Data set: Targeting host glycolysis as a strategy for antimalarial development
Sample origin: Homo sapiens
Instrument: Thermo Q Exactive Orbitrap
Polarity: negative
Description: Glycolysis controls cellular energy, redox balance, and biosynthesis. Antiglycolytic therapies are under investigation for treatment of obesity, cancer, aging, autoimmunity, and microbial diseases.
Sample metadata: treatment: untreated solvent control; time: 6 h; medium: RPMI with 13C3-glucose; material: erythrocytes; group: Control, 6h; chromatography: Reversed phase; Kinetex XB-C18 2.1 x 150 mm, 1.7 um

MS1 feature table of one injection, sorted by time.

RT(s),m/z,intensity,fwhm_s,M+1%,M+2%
166,187.071,7.4e3,24,-,-
166,143.081,6.3e3,12,-,-
166,123.030,5.4e3,6,-,-
167,190.985,6.7e3,22,-,-
167,143.990,6.6e3,10,-,-
167,142.086,6.1e3,6,-,-
168,222.120,8.3e3,10,-,-
168,237.978,7.9e3,6,-,-
168,61.988,7.5e3,6,-,-
168,118.049,6.1e3,17,-,-
168,77.012,5.8e3,9,-,-
168,285.083,5.6e3,6,-,-
169,121.050,8.0e3,19,-,-
169,200.173,8.5e3,37,-,-
169,157.011,7.9e3,8,-,-
169,218.958,7.4e3,9,-,-
169,242.220,7.1e3,8,-,-
169,275.966,6.8e3,6,-,-
170,168.029,7.3e3,5,-,-
172,148.039,6.6e3,3,-,-
173,269.248,9.9e3,40,-,-
173,185.081,9.8e3,19,-,-
173,91.930,7.7e3,36,-,-
173,149.023,6.2e3,15,-,-
173,173.117,7.8e3,7,-,-
173,250.144,6.9e3,12,-,-
173,267.065,6.7e3,6,-,-
173,141.054,6.3e3,6,-,-
173,106.979,5.9e3,5,-,-
175,88.047,7.6e3,19,-,-
175,103.029,6.1e3,8,-,-
175,151.014,5.3e3,4,-,-
